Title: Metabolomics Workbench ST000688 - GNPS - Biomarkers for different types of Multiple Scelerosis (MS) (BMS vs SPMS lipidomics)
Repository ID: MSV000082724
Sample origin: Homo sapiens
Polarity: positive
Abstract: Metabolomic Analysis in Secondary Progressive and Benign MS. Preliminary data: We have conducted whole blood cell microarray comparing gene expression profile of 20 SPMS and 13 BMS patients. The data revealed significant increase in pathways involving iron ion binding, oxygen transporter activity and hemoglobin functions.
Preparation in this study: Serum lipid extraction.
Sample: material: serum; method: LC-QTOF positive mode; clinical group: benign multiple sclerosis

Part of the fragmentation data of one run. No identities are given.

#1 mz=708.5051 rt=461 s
mz	Abundance
478.3275	0.031
495.2628	0.268
551.3281	0.256
567.5684	0.034
607.3917	0.377
663.4521	0.881
685.4302	0.036
685.4429	0.032
685.4711	0.028
708.5098	1.000

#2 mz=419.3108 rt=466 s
mz	Abundance
118.9236	0.042
149.0227	0.119
162.9439	0.117
184.0734	0.026
262.2550	0.078
293.1625	0.044
404.3188	0.026
410.3069	0.124
410.8088	0.152
419.3095	1.000

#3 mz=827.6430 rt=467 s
mz	Abundance
184.0715	0.735
185.0753	0.132
198.0878	1.000
525.3419	0.053
629.6116	0.063
767.5519	0.111
768.4877	0.055
768.5524	0.312
809.6655	0.179
824.9738	0.053

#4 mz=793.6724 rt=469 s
mz	Abundance
124.9986	0.009
184.0727	0.114
580.5947	0.011
586.5887	0.009
604.6032	0.009
610.6064	0.076
652.5954	0.022
734.6021	0.175
787.6589	0.022
793.6733	1.000

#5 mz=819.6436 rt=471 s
mz	Abundance
184.0723	0.082
586.5891	0.026
604.5999	0.032
612.6063	0.030
630.6160	0.038
636.6226	0.048
760.6175	0.106
790.1102	0.056
790.6126	0.042
819.6507	1.000

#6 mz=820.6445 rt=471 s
mz	Abundance
184.0725	0.084
587.5926	0.012
605.6024	0.012
613.6061	0.012
637.6304	0.025
761.5364	0.025
761.6202	0.087
791.1118	0.045
791.6138	0.015
820.6501	1.000

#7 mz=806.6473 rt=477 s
mz	Abundance
184.0722	0.145
361.2721	0.039
387.2899	0.047
420.3216	0.030
446.3378	0.033
604.5924	0.023
623.4985	0.058
665.5841	0.028
747.4896	0.046
806.6407	1.000

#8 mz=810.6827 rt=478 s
mz	Abundance
184.0725	0.333
264.2676	0.037
626.5825	0.086
627.5316	0.057
627.5861	0.511
630.6157	0.087
750.5748	0.085
751.5242	0.055
751.5769	1.000
792.6677	0.144

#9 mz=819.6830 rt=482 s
mz	Abundance
184.0727	0.054
185.0761	0.014
604.6000	0.011
612.6058	0.017
630.6160	0.013
636.6238	0.086
760.6169	0.168
761.5767	0.013
790.1072	0.016
819.6874	1.000

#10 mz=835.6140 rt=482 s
mz	Abundance
652.5975	0.549
776.5897	1.000
832.9701	0.035

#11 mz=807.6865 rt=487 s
mz	Abundance
184.0728	0.024
600.6038	0.007
624.5008	0.013
624.5688	0.024
624.6246	0.091
748.4936	0.011
748.5610	0.034
748.6169	0.235
805.0786	0.006
807.6894	1.000

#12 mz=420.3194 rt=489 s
mz	Abundance
162.9458	0.104
184.0730	0.030
222.0203	0.048
264.2647	0.061
264.2777	0.039
284.9716	0.037
325.0415	0.031
411.3145	0.238
411.8144	0.054
420.3187	1.000

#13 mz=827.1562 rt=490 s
mz	Abundance
184.0731	1.000
618.6152	0.022
640.5984	0.185
764.5902	0.152
767.6037	0.025
768.5978	0.035
797.6155	0.034
809.6862	0.032
823.6639	0.079
827.1581	0.427

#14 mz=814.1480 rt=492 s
mz	Abundance
125.0007	0.016
184.0733	1.000
185.0760	0.124
796.6740	0.035
812.0555	0.019
814.1495	0.108

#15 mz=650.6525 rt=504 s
mz	Abundance
252.2661	0.043
264.2679	0.477
265.2720	0.046
266.2807	0.040
282.2799	0.081
368.3893	0.017
602.6123	0.017
614.6171	0.201
630.5920	0.023
632.6307	1.000

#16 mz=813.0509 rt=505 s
mz	Abundance
184.0725	1.000
264.2679	0.145
265.2700	0.030
614.6173	0.037
615.6218	0.027
632.6293	0.163
633.6334	0.124
754.5466	0.023
794.6840	0.348
795.6852	0.355

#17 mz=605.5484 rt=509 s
mz	Abundance
236.2370	0.221
237.2403	0.155
252.2678	0.094
253.2700	0.069
264.2685	1.000
265.2717	0.808
282.2788	0.139
283.2818	0.115
575.5944	0.087
587.5947	0.350

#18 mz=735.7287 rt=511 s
mz	Abundance
88.1129	0.469
184.0724	0.446
264.2732	0.165
339.2870	0.075
575.4379	0.070
623.4666	0.097
630.6168	0.348
648.6141	0.075
718.5332	0.110
735.7273	1.000

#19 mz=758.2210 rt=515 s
mz	Abundance
184.0723	0.150
221.0839	0.040
281.0501	0.165
299.0602	0.038
341.0166	0.071
355.0696	0.061
415.0352	0.061
429.0869	0.090
503.1054	0.145
758.2199	1.000

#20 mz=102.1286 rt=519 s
mz	Abundance
53.0039	0.010
57.0714	0.022
58.0677	0.167
59.8986	0.010
60.0470	0.570
60.0835	0.425
72.0826	0.025
74.0977	0.090
102.1287	1.000

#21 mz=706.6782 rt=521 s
mz	Abundance
184.0744	0.411
385.3460	0.555
433.3311	0.253
547.4695	0.249
629.5256	0.267
647.5396	0.310
672.6296	0.296
689.5795	0.300
704.3261	0.162
706.6776	1.000

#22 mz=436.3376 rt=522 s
mz	Abundance
113.1335	0.087
149.0234	1.000
167.0347	0.141
261.1581	0.176
363.1743	0.052
377.1273	0.159
391.2846	1.000
419.2301	0.111
419.3428	0.112

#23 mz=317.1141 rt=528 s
mz	Abundance
98.9747	0.111
196.9136	0.070
198.9577	0.047
214.9494	0.049
256.9623	1.000
257.9724	0.107
274.9733	0.314
299.2807	0.116
300.2141	0.058
317.1163	0.932

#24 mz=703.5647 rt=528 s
mz	Abundance
184.0728	0.126
334.2067	0.007
335.2187	0.050
701.3830	0.008
703.5624	1.000

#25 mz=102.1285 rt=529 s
mz	Abundance
57.0731	0.024
58.0673	0.197
59.8993	0.008
60.0470	0.670
60.0836	0.365
61.0665	0.008
72.0831	0.028
73.0910	0.009
74.0979	0.089
102.1285	1.000

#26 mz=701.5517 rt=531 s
mz	Abundance
184.0719	0.056
283.2800	0.019
333.1887	0.015
333.2062	0.028
447.3564	0.018
613.4496	0.042
651.6178	0.029
683.5718	0.022
683.6658	0.037
701.5465	1.000

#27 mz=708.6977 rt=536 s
mz	Abundance
59.0621	0.192
409.3288	0.054
411.3441	0.053
435.3440	0.033
437.3610	0.011
575.5031	0.030
603.5316	0.039
632.6340	0.033
690.6743	0.010
708.6943	1.000

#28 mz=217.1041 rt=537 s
mz	Abundance
73.0407	0.040
98.9768	0.253
119.0852	0.013
129.0769	0.040
155.0703	0.037
156.9747	0.074
157.0157	0.328
157.1277	0.045
174.9420	0.063
217.1034	1.000

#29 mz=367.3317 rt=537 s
mz	Abundance
88.0778	0.055
88.1132	1.000
89.0773	0.023
89.1160	0.356
145.1023	0.054
187.1448	0.024
213.1656	0.030
301.1432	0.038
322.3123	0.042
367.3351	0.334

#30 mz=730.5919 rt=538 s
mz	Abundance
184.0738	0.070
252.2654	0.057
264.2700	0.441
282.2777	0.118
339.2875	0.015
361.2313	0.016
448.3606	0.027
672.6276	0.477
712.7061	0.034
730.5861	1.000

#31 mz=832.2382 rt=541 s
mz	Abundance
184.0735	0.029
221.0842	0.040
281.0508	0.073
355.0700	0.242
415.0359	0.029
429.0883	0.044
503.1060	0.044
649.5172	0.047
773.5071	0.048
832.2390	1.000

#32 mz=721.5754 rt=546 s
mz	Abundance
347.2939	0.006
397.2738	0.114
451.2191	0.011
580.5328	0.011
721.5770	1.000

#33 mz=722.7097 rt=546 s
mz	Abundance
367.3381	0.068
369.3509	1.000
397.2736	0.163
398.2775	0.146
449.3671	0.073
575.5020	0.056
646.6569	0.067
704.6874	0.053
705.4981	0.057
722.7093	0.553

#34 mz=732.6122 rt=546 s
mz	Abundance
120.9959	0.063
184.0728	0.305
193.0150	0.042
253.2885	0.028
445.2984	0.025
648.5481	0.122
673.1157	0.023
674.6360	0.038
715.5840	0.246
732.6173	1.000

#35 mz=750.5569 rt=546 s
mz	Abundance
88.1121	0.110
369.3598	0.015
387.2798	0.011
390.2796	0.011
432.3401	0.009
450.3590	0.018
709.3839	0.027
733.5391	0.027
733.5975	0.019
750.5589	1.000

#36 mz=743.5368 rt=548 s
mz	Abundance
59.0666	0.014
184.0734	0.043
575.3881	0.022
615.4135	0.045
665.7599	0.016
683.2449	0.022
685.5457	0.016
725.5204	0.053
726.5363	0.025
743.5453	1.000

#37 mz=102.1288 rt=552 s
mz	Abundance
53.0032	0.009
57.0726	0.015
58.0672	0.218
59.9131	0.009
60.0469	0.579
60.0835	0.404
61.0673	0.007
72.0831	0.029
74.0981	0.106
102.1283	1.000

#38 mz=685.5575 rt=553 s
mz	Abundance
317.2071	0.052
360.3503	0.261
383.3139	0.030
384.3199	0.056
411.3464	0.067
412.3523	0.054
552.5073	0.040
580.5378	0.092
640.6254	0.432
685.5500	1.000

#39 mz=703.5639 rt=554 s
mz	Abundance
184.0719	0.118
247.1290	0.015
319.2219	0.008
335.2185	0.038
344.2576	0.008
614.4663	0.013
615.4719	0.084
632.4751	0.016
685.5533	0.049
703.5645	1.000

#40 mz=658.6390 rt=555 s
mz	Abundance
360.3526	0.192
640.6292	1.000
658.6473	0.172

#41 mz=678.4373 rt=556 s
mz	Abundance
264.2678	0.053
278.2825	0.028
292.2999	0.175
361.3557	0.048
362.3570	0.064
363.3612	0.030
641.6339	0.060
642.6442	0.136
643.6379	1.000
660.6641	0.510

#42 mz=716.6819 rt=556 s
mz	Abundance
59.0620	0.177
184.0754	0.036
319.2233	0.046
337.2723	0.036
460.3565	0.066
687.5619	0.183
698.6300	0.046
698.6934	0.046
699.5930	0.306
716.6873	1.000

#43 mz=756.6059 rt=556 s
mz	Abundance
184.0734	0.017
337.2410	0.193
355.2498	0.070
373.2613	0.009
397.2914	0.024
416.3107	0.009
636.5375	0.009
696.5834	0.381
714.5970	0.015
756.6056	1.000

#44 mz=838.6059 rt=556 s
mz	Abundance
184.0722	0.078
419.2447	0.114
498.3191	0.037
655.6184	0.114
680.6253	0.034
761.5089	0.074
778.5867	1.000
779.6129	0.200
780.5519	0.050
838.6116	0.346

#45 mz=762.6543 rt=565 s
mz	Abundance
184.0724	0.196
463.3774	0.078
465.3926	0.108
467.4087	0.079
489.3926	0.118
491.4085	0.057
575.5023	0.185
603.5327	0.055
680.6190	0.084
762.6594	1.000

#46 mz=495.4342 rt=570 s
mz	Abundance
57.0692	0.021
95.0876	0.027
183.1739	0.025
197.0771	0.013
239.2318	0.022
301.1369	0.032
413.2679	0.349
435.1620	0.019
435.9396	0.068
495.4359	1.000

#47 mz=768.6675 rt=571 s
mz	Abundance
184.0725	1.000
341.2997	0.201
439.3852	0.203
465.3964	0.309
493.4198	0.202
523.4659	0.277
549.5024	0.213
750.7289	0.450
750.7469	0.322
751.6412	0.606

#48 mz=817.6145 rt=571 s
mz	Abundance
184.0723	0.145
185.0772	0.027
520.4353	0.018
575.5032	0.018
757.6071	0.028
758.5286	0.030
775.5854	0.014
800.6728	0.038
815.0751	0.022
817.6120	1.000

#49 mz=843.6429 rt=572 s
mz	Abundance
184.0712	0.025
524.4718	0.013
547.4652	0.016
548.4658	0.012
599.4960	0.013
785.5873	0.012
826.6898	0.024
826.7615	0.011
840.9495	0.020
843.6454	1.000

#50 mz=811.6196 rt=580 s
mz	Abundance
184.0723	0.123
185.0770	0.009
628.5381	0.006
752.5251	0.014
752.5781	0.017
809.0053	0.007
809.0793	0.006
811.6093	1.000

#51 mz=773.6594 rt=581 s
mz	Abundance
184.0723	0.124
261.2193	0.035
313.2675	0.016
495.4425	0.082
517.4196	0.025
545.4524	0.042
573.4858	0.037
755.6498	0.091
757.6394	0.019
773.6589	1.000

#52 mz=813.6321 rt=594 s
mz	Abundance
184.0729	0.975
185.0750	0.044
264.2748	0.048
265.2765	0.019
571.4752	0.043
753.5024	0.039
795.6884	0.077
797.6657	0.128
811.0551	0.056
813.6378	1.000

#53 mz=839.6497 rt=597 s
mz	Abundance
523.4675	0.014
559.5642	0.013
563.4974	0.017
597.4807	0.023
599.5026	0.012
762.5092	0.025
780.6181	0.014
821.6988	0.021
836.9764	0.014
839.6501	1.000

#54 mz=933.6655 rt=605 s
mz	Abundance
550.4948	0.008
587.4976	0.010
619.4696	0.013
799.6694	0.009
851.7028	0.055
875.7064	0.574
891.6794	0.015
891.7827	0.008
915.8478	0.008
933.6650	1.000

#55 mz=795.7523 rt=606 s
mz	Abundance
495.4387	0.286
496.4423	0.837
521.4548	0.479
522.4584	1.000
523.4707	0.217
524.4731	0.379
549.4858	0.334
550.4896	0.793
577.5161	0.171
578.5200	0.541

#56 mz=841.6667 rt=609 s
mz	Abundance
262.2520	0.019
264.2677	0.027
559.4764	0.017
563.4993	0.024
585.4837	0.018
585.5767	0.021
599.5023	0.033
823.7162	0.031
839.0554	0.018
841.6680	1.000

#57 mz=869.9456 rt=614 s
mz	Abundance
261.2218	0.119
313.2731	0.095
525.4680	0.163
543.4762	0.156
573.4851	0.141
575.5052	0.167
577.5224	0.175
599.5052	0.545
837.7305	0.107
855.7473	1.000

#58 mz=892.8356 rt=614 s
mz	Abundance
262.2520	0.029
264.2679	0.124
390.3743	0.005
610.5905	0.025
612.6067	0.165
892.8472	1.000

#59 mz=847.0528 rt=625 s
mz	Abundance
547.4761	0.395
549.4855	1.000
564.5112	0.204
573.4872	0.654
575.4998	0.558
577.5211	0.255
601.5172	0.322
602.5224	0.199
603.5322	0.273
604.5453	0.298

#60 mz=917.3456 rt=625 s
mz	Abundance
601.5179	0.011
610.8735	0.014
610.9139	0.011
611.8790	0.155
612.8845	1.000
613.8909	0.742
614.8936	0.099
914.3888	0.017
917.3450	0.780

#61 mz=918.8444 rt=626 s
mz	Abundance
264.2676	0.027
612.8849	0.088
613.8910	0.917
614.6219	0.029
614.8950	1.000
615.8977	0.080

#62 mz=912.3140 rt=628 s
mz	Abundance
591.5330	0.303
607.8532	0.201
608.8604	0.204
609.8657	0.210
610.8725	0.150
611.8769	0.101
625.5173	0.125
894.8618	0.216
905.7587	0.361
912.3152	1.000

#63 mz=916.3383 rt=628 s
mz	Abundance
610.8718	0.057
611.8786	0.566
612.8853	0.536
613.8906	0.217
614.8942	0.020
916.3396	1.000

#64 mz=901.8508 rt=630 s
mz	Abundance
577.5182	0.181
578.5220	0.321
600.5066	0.250
601.5189	0.568
602.5219	1.000
603.5340	0.393
604.5371	0.728
606.5527	0.161
628.5377	0.229
884.7776	0.383

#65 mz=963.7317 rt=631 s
mz	Abundance
881.7593	0.175
903.3500	0.038
904.3466	0.027
905.7559	1.000
928.8107	0.037
934.7793	0.113
934.8370	0.035
934.8645	0.060
945.8874	0.048
946.8090	0.037

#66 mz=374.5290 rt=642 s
mz	Abundance
109.1000	0.123
151.1324	0.109
250.0768	0.047
255.2272	0.141
256.9684	0.283
334.1709	1.000
357.3537	0.056
358.0611	0.056

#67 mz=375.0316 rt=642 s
mz	Abundance
88.1165	0.033
256.9666	0.381
334.1701	1.000

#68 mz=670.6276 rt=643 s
mz	Abundance
249.2523	0.060
285.2759	0.072
287.2524	0.101
303.2260	0.197
369.3510	0.173
370.3526	0.522
371.3587	1.000
372.3608	0.830
373.3615	0.266
670.6237	0.521

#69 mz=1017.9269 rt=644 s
mz	Abundance
161.1317	0.009
369.3501	0.345
647.5735	0.011
649.5916	0.025
651.5317	0.010
737.6889	0.011
933.7869	0.219
959.8049	0.018
1014.6917	0.011
1017.9332	1.000

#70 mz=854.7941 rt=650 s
mz	Abundance
239.2334	0.009
551.4997	0.060
552.5042	0.134
553.5061	0.079
566.5297	0.008
579.5324	0.081
580.5381	0.132
581.5389	0.166
608.5640	0.013
854.8015	1.000

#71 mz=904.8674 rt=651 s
mz	Abundance
265.2522	0.031
341.3043	0.015
575.5016	0.033
577.5176	0.076
603.5332	0.807
605.5479	1.000
607.5632	0.148
631.5645	0.108
887.8048	0.049
901.9140	0.019

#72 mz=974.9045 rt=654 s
mz	Abundance
88.1139	0.039
579.5342	0.016
603.5299	0.012
653.5477	0.015
693.5764	0.013
871.7687	0.036
872.7721	0.223
873.7758	1.000
935.8032	0.268
974.9081	0.308

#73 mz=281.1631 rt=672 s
mz	Abundance
121.0284	0.036
122.0315	0.036
123.0327	0.029
149.0225	0.553
150.0260	0.788
151.0280	1.000
205.0843	0.021
206.0882	0.066
207.0913	0.138
281.1647	0.100

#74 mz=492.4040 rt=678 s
mz	Abundance
102.1280	1.000
363.1688	0.147
475.2923	0.093
492.4054	0.254

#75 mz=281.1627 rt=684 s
mz	Abundance
121.0282	0.047
122.0316	0.035
123.0329	0.038
149.0226	0.569
150.0260	0.803
151.0278	1.000
205.0843	0.030
206.0878	0.048
207.0914	0.120
281.1638	0.089

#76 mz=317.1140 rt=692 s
mz	Abundance
184.9841	0.023
197.0518	0.050
214.9566	0.022
232.9664	0.019
256.9638	0.159
257.0748	0.037
274.9730	0.087
299.2000	0.029
300.2607	0.018
317.1147	1.000

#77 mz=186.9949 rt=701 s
mz	Abundance
85.9464	0.035
88.0221	0.060
88.1117	0.033
104.9924	1.000
127.0752	0.039
127.9553	0.427
145.0949	0.080
145.9646	0.058
169.9654	0.570
186.9929	0.277
